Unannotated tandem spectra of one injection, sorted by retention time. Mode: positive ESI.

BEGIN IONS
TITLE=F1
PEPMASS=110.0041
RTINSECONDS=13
82.0081 121
83.0080 69
86.9878 390
87.9877 141
96.9843 113
100.0175 413
101.0178 110
104.9987 999
105.9986 110
110.0046 297
END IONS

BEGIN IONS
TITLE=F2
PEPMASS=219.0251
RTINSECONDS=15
84.0386 46
114.0575 53
130.0812 36
142.0859 45
143.1138 42
149.0271 42
156.0900 40
159.0478 42
159.1016 43
161.0272 39
185.0302 52
191.0373 75
191.1241 50
194.0988 45
200.0442 109
201.0854 40
202.0397 42
202.0882 46
203.1031 46
208.0670 36
217.1574 36
219.0258 999
END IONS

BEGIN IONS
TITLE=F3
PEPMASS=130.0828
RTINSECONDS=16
83.0694 21
84.0738 325
85.0208 17
85.0776 55
111.0416 21
112.0849 30
128.0186 31
130.0826 999
END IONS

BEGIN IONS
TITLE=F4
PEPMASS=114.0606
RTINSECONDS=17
86.0659 229
90.9274 69
114.0605 999
END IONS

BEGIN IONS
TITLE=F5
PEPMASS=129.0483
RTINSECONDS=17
83.0637 145
84.0785 269
99.9847 145
104.9815 135
112.0765 191
119.0202 191
129.0498 999
END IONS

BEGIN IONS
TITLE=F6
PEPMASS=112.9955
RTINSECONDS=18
90.9433 50
112.9955 999
END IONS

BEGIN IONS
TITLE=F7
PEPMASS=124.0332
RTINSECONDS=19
84.9473 42
106.0231 96
124.0351 999
END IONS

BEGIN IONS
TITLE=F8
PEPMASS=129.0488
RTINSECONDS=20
84.0725 40
98.0904 53
105.0630 49
108.9556 51
111.0021 54
112.0843 116
129.0484 999
END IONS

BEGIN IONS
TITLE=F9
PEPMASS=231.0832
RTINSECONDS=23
86.0928 249
115.0458 51
129.0995 45
152.0684 32
162.9681 47
164.0363 47
169.0939 41
173.0891 107
184.1062 61
186.1238 63
189.1327 39
198.0777 241
212.0600 49
213.0496 43
214.0222 51
215.0136 47
215.1019 87
216.1018 55
231.0844 999
END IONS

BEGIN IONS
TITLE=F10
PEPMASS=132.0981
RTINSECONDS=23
86.0702 30
86.0907 999
87.0931 126
132.0983 546
END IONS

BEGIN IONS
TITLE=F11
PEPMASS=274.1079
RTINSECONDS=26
80.0411 56
99.0765 84
109.0205 67
117.0693 62
129.0754 59
172.9584 65
196.9205 59
215.0927 241
216.0994 101
219.1183 84
229.0611 56
229.9885 67
230.1018 62
231.9775 107
232.9553 79
241.9757 112
248.1615 59
252.0397 87
257.9644 67
265.0475 62
272.0957 67
274.1089 999
END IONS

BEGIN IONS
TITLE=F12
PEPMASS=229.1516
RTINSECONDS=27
86.0926 86
107.0397 51
116.0659 70
119.0849 89
125.0573 80
149.0652 80
150.0565 64
152.1075 60
165.0517 67
181.9556 64
186.9565 73
197.1069 76
206.9627 51
212.9126 76
229.1530 999
END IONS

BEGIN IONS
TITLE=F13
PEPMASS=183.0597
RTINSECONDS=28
90.9422 91
97.9603 73
106.9327 67
107.9469 64
108.8521 67
114.0200 73
116.0021 109
123.0752 73
125.9845 70
137.0944 85
141.9536 390
142.9574 73
148.0333 100
149.0040 76
153.0461 100
156.1405 73
159.9677 999
166.0504 139
166.9492 100
171.0681 103
177.0100 112
183.0571 260
END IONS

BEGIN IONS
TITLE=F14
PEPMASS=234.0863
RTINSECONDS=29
84.0429 192
87.0387 156
113.0280 165
115.0494 156
122.0556 257
137.0751 192
138.0592 339
140.0407 999
150.9464 174
163.0820 192
186.9639 192
188.1285 220
191.0874 192
192.1503 156
197.1137 192
198.0667 321
202.0005 293
208.0664 211
216.0814 229
217.0637 412
228.9629 174
END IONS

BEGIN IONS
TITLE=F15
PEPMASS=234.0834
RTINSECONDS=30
86.0890 252
97.0273 189
113.9529 200
130.0845 252
140.0431 589
163.0275 273
187.1552 326
189.0608 305
191.0251 168
192.0827 294
207.0487 368
225.0600 231
234.0824 999
END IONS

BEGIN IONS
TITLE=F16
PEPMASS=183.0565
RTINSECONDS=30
90.9429 178
102.9453 140
113.9589 254
121.0238 140
125.0322 166
130.9531 172
140.9505 210
141.9555 573
142.9610 140
147.9602 216
153.0480 172
154.0437 159
155.0548 140
158.9333 172
159.9650 999
159.9905 153
161.9442 140
161.9635 159
163.9393 140
164.1173 140
165.0969 146
178.9987 159
END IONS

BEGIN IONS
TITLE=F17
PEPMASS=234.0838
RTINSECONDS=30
84.0712 250
107.0433 212
113.0309 275
113.0545 300
140.0424 999
151.0826 425
163.0275 287
173.0686 237
174.0956 250
189.0645 562
191.0253 599
191.0955 425
198.1230 412
207.0538 275
208.0005 275
209.0813 225
209.9814 225
214.9136 287
216.9696 312
218.0440 212
226.0551 225
234.0806 487
END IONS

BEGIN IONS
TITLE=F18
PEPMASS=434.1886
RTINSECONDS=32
142.9322 61
169.0566 74
169.0919 51
183.0464 114
185.0509 61
197.0739 53
201.0712 155
201.1255 63
215.0809 79
216.0977 51
222.1588 58
240.1688 63
274.0264 51
274.1525 61
292.0624 53
323.1606 76
333.1704 74
355.0246 66
377.6988 104
417.1490 63
432.1877 56
434.1891 999
END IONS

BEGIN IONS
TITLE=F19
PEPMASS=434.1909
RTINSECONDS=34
136.9257 59
153.0996 61
161.8887 74
169.0936 70
258.1929 70
267.1369 81
272.1460 77
275.1630 67
283.0620 56
285.1085 59
288.0497 65
300.3413 79
308.1217 56
316.0011 72
332.1400 59
350.0788 59
352.9013 77
392.1663 61
416.1660 63
428.9612 72
432.2344 67
434.1856 999
END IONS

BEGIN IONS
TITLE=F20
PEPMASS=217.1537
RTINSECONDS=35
84.0716 87
96.0377 69
118.0826 56
119.0862 53
152.9856 81
161.0870 56
161.9748 56
171.0144 78
171.1481 203
172.9403 66
178.9116 84
187.9970 69
189.0561 103
190.9612 78
192.9905 94
193.0948 115
195.0457 81
197.0093 50
204.0543 203
208.9650 81
217.1530 999
END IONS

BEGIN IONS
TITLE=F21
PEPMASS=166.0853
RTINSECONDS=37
83.0354 47
84.9554 42
103.0557 75
105.0312 117
120.0768 999
129.1073 44
141.0153 51
149.0554 51
166.0844 552
END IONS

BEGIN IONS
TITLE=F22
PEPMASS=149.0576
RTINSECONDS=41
105.0248 125
106.0304 61
107.0444 35
120.0810 69
122.0143 55
126.0391 72
130.0049 49
131.9881 39
134.0199 45
149.0569 999
END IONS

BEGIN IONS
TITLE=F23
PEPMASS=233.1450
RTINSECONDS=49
111.9539 377
115.0462 509
132.0983 547
162.0726 603
181.0099 358
187.0615 679
197.0176 415
204.0642 603
207.0553 452
208.9516 528
209.0609 415
233.1472 999
END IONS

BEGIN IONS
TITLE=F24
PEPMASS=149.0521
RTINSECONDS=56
105.0287 999
122.0227 410
146.0356 607
END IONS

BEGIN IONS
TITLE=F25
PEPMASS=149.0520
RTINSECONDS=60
96.9923 426
105.0283 999
130.9608 360
131.9996 638
142.9836 409
END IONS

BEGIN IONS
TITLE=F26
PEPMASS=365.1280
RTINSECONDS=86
85.0941 636
106.0302 681
150.0903 568
262.1094 431
263.0794 636
280.0116 409
305.1598 545
306.9553 409
317.0441 522
317.8491 999
317.9010 590
330.9979 590
335.9637 568
336.9719 454
363.1320 431
END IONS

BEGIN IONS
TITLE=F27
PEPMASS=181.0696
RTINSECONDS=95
113.9625 370
123.0390 296
123.0766 271
124.0477 247
139.9588 308
141.9520 777
142.0505 481
157.9717 222
158.0013 321
159.9650 999
163.0575 296
164.0883 234
170.9601 234
END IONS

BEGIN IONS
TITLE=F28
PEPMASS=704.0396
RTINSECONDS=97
83.0150 52
330.9058 45
365.1274 260
442.1479 42
489.4060 60
543.7896 71
602.0243 52
602.0585 60
604.3612 68
609.2524 45
622.4761 47
635.9405 47
644.0114 999
644.9542 52
645.0220 254
646.0044 58
678.9955 60
END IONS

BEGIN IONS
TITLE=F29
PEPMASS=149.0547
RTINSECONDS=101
105.0303 280
130.9599 160
131.9931 84
132.9089 58
139.0473 66
149.0571 999
END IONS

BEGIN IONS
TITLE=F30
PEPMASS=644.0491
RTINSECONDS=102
196.0522 843
333.1697 531
337.0899 999
355.8914 812
374.6637 656
395.1049 687
409.8012 593
414.9834 593
416.8802 500
436.9605 593
502.3448 874
514.9028 625
540.8945 687
554.1498 562
621.9860 750
END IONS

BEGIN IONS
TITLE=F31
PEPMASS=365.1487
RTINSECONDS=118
189.0550 648
203.0916 621
214.9591 540
218.8713 540
232.1014 702
232.1447 999
240.1352 675
295.1070 513
306.0779 513
317.2009 540
345.1746 486
348.1504 513
363.1888 432
END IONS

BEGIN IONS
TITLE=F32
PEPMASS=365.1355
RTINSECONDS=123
132.0948 25
147.0704 31
158.0769 24
169.0929 35
219.0530 29
224.0564 28
244.1236 31
247.0747 28
260.0649 27
285.0828 27
287.1792 28
317.0420 38
317.6651 40
318.1215 31
329.9874 21
338.9945 24
342.1541 59
346.1418 24
346.2080 25
354.1039 21
357.2771 25
365.1359 999
END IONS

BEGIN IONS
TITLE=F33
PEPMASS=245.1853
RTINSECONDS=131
86.0915 999
87.0958 92
123.0761 80
133.0431 73
146.0848 64
149.9875 102
181.0224 60
190.0887 60
199.1768 70
208.1716 80
213.1601 73
217.0341 51
226.1261 76
228.1873 51
245.1888 907
END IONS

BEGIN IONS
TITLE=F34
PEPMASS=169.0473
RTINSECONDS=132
93.0287 128
156.0470 74
160.0672 76
169.0491 999
END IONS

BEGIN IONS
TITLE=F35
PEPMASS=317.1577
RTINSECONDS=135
105.0271 81
114.0531 42
116.0661 42
129.0982 55
134.0415 47
146.9933 50
149.0561 999
150.0600 169
156.0639 63
159.1230 52
160.1052 45
191.0814 40
196.0422 48
207.0247 40
208.1061 42
259.1066 66
263.0931 100
271.1147 42
295.0267 40
300.1339 56
315.1792 48
317.1581 171
END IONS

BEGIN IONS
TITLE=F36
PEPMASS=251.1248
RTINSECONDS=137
101.0682 65
135.0766 68
151.1454 85
152.0403 82
156.0284 82
166.1093 82
188.0619 76
192.1045 65
205.0386 74
208.1351 71
219.0259 105
228.0646 79
229.0759 71
232.0988 71
232.1441 79
240.0721 62
241.0948 71
242.7994 68
244.9348 79
245.1006 71
247.1012 76
251.1230 999
END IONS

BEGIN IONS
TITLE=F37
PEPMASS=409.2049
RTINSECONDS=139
128.0646 68
155.0086 59
175.0701 61
184.0735 59
186.1235 59
209.0313 68
215.0223 64
225.0908 66
229.1169 120
233.1663 102
243.1301 95
248.0865 64
278.1126 107
283.1768 68
297.0558 59
322.6662 59
336.1867 86
361.7057 66
387.0056 79
391.1932 95
407.1833 123
409.2027 999
END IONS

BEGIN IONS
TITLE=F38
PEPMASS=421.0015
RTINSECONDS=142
85.0218 40
122.0609 27
127.0707 48
172.1000 26
187.0615 36
203.0104 33
221.0168 167
238.9843 95
240.9772 68
248.1217 27
267.0391 31
270.1449 26
299.0034 32
327.9425 29
328.0053 27
329.1292 28
345.8121 29
365.0630 31
419.0049 851
419.1805 62
420.9999 999
END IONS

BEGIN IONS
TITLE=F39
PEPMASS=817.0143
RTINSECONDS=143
221.0164 46
416.9968 44
417.9914 52
419.0033 999
420.0091 95
421.0010 579
422.0039 64
422.9961 125
425.0058 33
END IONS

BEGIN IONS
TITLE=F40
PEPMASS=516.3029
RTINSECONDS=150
89.0515 173
120.0769 180
137.0571 186
229.1544 426
330.0479 186
373.0240 293
376.1747 186
397.4653 286
419.0098 306
422.6703 246
440.2567 240
451.1093 226
486.6544 193
491.6769 193
497.2571 206
499.2726 999
500.2393 193
500.2761 386
513.1782 193
514.1729 306
514.2204 213
514.2574 233
END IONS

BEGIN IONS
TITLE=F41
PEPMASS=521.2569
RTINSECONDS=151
110.0594 42
133.0759 51
141.0354 36
163.0461 38
233.0771 38
251.0592 39
257.0938 43
284.1021 40
302.1243 40
337.1037 56
341.1862 47
360.1398 38
379.1130 56
398.1953 36
404.9913 36
421.0802 36
459.2782 111
462.0602 40
469.0444 42
518.2813 39
519.1699 90
521.2560 999
END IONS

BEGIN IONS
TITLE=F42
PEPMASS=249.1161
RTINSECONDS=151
83.0793 61
111.9705 73
124.0731 54
129.0638 111
142.0708 84
159.0795 141
160.0488 66
161.0718 52
162.1168 52
171.0797 50
172.0501 54
175.0546 61
178.9945 57
187.0777 145
189.0765 59
204.0560 70
205.0857 73
205.1424 61
209.0270 61
214.0899 73
227.0979 114
249.1134 999
END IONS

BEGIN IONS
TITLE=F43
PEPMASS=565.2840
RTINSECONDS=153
116.0713 7
132.0814 7
166.0811 7
173.1259 11
175.1322 10
177.0077 7
184.0468 7
249.0784 19
268.1828 7
307.1208 8
322.1366 8
337.1025 115
338.1060 28
339.1196 10
390.1204 9
432.2212 10
500.7141 9
512.2441 8
550.1692 9
556.2618 12
563.1346 80
565.2833 999
END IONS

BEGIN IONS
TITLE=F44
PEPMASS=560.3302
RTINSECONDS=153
89.0569 156
177.1080 283
186.0824 263
195.0961 175
218.1037 185
229.1465 249
249.0715 200
275.0944 195
292.1642 166
321.0961 185
330.0974 171
337.1031 409
355.1574 161
376.1833 166
442.1375 185
494.3031 185
524.7353 161
543.2969 999
544.3043 239
557.2490 273
558.1868 166
560.3235 668
END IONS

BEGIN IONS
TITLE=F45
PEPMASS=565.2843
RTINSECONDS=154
169.1091 59
249.0683 117
265.0885 81
267.1460 65
321.1298 77
325.1219 76
331.0782 63
337.1116 142
348.2130 67
381.0852 67
387.7031 58
416.1415 108
480.9819 72
503.3085 103
525.4921 54
546.2242 56
562.1521 65
562.2549 67
563.1331 207
563.2194 70
563.3221 58
565.2834 999
END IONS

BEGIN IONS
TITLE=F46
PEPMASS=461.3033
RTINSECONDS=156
130.0788 131
132.0978 92
151.1045 82
159.1036 98
201.1434 79
225.1178 110
226.0814 98
235.1322 104
287.1007 76
295.1867 82
299.1465 79
317.1212 86
341.7062 122
384.9905 76
391.1146 110
393.1578 82
399.0759 131
413.1736 110
419.1517 82
443.2486 76
446.1584 113
461.3042 999
END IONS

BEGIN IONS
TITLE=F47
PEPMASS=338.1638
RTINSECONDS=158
87.0395 69
105.0300 58
124.0714 76
147.0569 56
177.0997 58
185.0918 58
198.1201 54
206.1177 63
229.1538 50
232.1322 67
243.0469 54
277.0684 52
279.0422 54
296.1566 58
297.0627 50
297.2706 86
299.9899 52
303.1190 60
319.0090 52
333.1571 69
336.1566 54
338.1602 999
END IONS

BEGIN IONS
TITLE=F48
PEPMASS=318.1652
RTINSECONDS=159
123.0776 46
149.0542 49
150.0625 60
157.1224 46
162.0612 41
164.0165 41
177.0221 42
211.0676 62
230.1150 42
261.1191 46
262.1895 55
269.0088 41
270.1325 42
278.0312 41
279.1218 46
282.1012 41
282.1394 78
288.0856 51
299.8061 60
302.1554 55
316.1497 85
318.1649 999
END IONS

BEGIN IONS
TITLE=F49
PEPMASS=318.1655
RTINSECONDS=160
94.0253 98
99.0014 110
125.0621 80
144.0806 83
149.0517 242
150.0582 264
152.0809 83
159.0926 74
165.0939 92
175.0840 83
185.0500 86
186.1292 83
197.0546 98
209.0019 86
237.1120 83
241.1240 110
264.0520 92
285.1329 89
306.0515 95
306.9774 104
309.0532 77
318.1639 999
END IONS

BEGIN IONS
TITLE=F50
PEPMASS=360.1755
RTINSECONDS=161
111.0374 18
163.0798 44
167.0664 21
169.0975 20
173.0958 23
180.1026 17
185.1040 20
187.1244 28
228.1780 24
239.0314 18
259.1096 17
275.9547 32
276.1095 23
293.0924 16
301.1219 17
315.1055 16
337.9991 20
341.1140 22
343.1925 27
346.2348 17
358.1740 36
360.1765 999
END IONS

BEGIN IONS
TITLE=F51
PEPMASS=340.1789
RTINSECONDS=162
87.0348 23
89.0557 34
129.0495 25
140.0503 26
163.0714 106
189.0365 29
197.0735 32
208.0875 24
223.0927 24
257.1495 25
263.1743 31
279.1054 25
283.1442 48
293.0485 33
294.1077 23
299.1258 28
303.1342 24
313.1561 30
319.1490 44
338.1075 383
338.1768 48
340.1768 999
END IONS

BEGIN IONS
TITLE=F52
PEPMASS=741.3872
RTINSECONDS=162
183.1025 9
199.0912 12
227.1130 9
305.1684 7
317.1331 8
335.6801 8
419.1974 9
477.8463 9
534.1726 8
575.1672 7
575.9941 9
613.9236 8
617.1294 8
623.6692 8
662.2017 8
673.1937 9
721.2736 8
737.3879 7
738.4280 8
739.2838 11
739.4169 8
741.3859 999
END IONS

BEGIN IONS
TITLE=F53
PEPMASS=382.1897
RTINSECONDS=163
89.0545 30
100.0443 19
133.0843 32
165.1086 17
169.0933 18
188.1005 28
278.8677 18
284.0531 21
310.7067 17
330.0283 18
341.1201 17
341.1536 19
349.1079 19
349.1548 19
359.1450 18
360.4257 21
371.1705 19
379.6938 30
380.1369 18
380.1803 22
380.2043 39
382.1898 999
END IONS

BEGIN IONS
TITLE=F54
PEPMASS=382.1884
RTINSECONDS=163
80.0525 33
89.0569 36
133.0839 22
173.0743 24
181.0679 24
189.0916 18
223.1299 18
226.1669 23
291.1237 26
319.1256 19
324.1824 18
340.0563 20
344.2185 21
351.2328 20
360.0213 31
362.1242 20
371.7028 31
372.1133 24
379.6869 47
380.1852 64
380.4080 26
382.1907 999
END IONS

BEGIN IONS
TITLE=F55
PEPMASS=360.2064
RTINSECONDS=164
86.0898 320
89.0550 374
100.0461 275
118.0720 320
144.0776 999
163.0764 648
166.0905 336
181.0801 259
188.1041 587
197.1104 214
199.1790 229
203.0578 282
210.1126 229
210.1327 259
239.0996 244
250.8449 229
252.0859 229
303.1710 259
317.0591 297
321.1192 351
351.1979 328
351.6931 267
END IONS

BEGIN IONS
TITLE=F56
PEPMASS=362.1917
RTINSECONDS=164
127.0387 26
133.0820 26
180.1067 33
188.0710 24
196.0871 35
203.0985 23
206.0876 26
239.1242 23
240.8056 23
243.0898 31
244.1032 23
272.1557 28
291.0972 29
312.0847 29
319.1048 29
325.1056 25
351.1987 23
354.9558 23
360.1460 27
360.1883 45
360.3335 25
362.1920 999
END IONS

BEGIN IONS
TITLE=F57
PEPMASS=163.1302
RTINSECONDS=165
89.0542 999
90.0587 41
95.0569 35
101.0899 703
102.0970 39
105.0289 59
107.0651 671
108.0684 41
109.0978 89
118.9925 37
121.0597 44
122.0189 53
133.0524 43
151.0599 71
159.0036 32
160.0728 39
160.9104 35
163.1284 288
END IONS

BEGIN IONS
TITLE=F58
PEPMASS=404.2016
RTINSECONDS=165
86.0921 20
148.0559 20
164.0682 20
164.1150 20
175.0906 24
181.0381 34
187.0857 27
230.1032 24
260.1269 25
275.0788 21
292.1552 21
295.0654 24
315.1754 29
331.1413 30
347.1691 25
351.1231 20
383.1520 29
391.1952 61
393.2097 23
393.7101 22
402.1882 23
404.2026 999
END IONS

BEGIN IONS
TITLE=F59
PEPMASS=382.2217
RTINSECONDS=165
89.0525 393
133.0820 879
144.0732 365
155.0683 176
165.0903 157
166.0882 999
178.1212 148
185.1152 319
197.1098 157
210.0839 199
221.1382 315
232.1238 259
233.0661 245
284.1276 245
285.1234 148
293.1126 157
305.1572 166
308.1168 194
341.0326 153
354.0572 194
373.2205 389
380.2495 157
END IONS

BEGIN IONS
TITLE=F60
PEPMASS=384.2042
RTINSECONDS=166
89.0532 32
122.0618 12
133.0836 24
137.0215 12
144.0733 49
166.0910 25
175.0862 10
180.1103 13
181.0374 12
188.1010 10
189.1012 17
223.1281 24
232.1204 14
250.0887 12
336.0654 12
352.0852 11
359.1815 12
381.6976 41
382.1952 17
382.2307 16
382.6876 14
384.2042 999
END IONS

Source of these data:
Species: Homo sapiens
Instrument: maXis
Clinical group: healthy
Material: feces
Project: DrugMetabolism
Keywords: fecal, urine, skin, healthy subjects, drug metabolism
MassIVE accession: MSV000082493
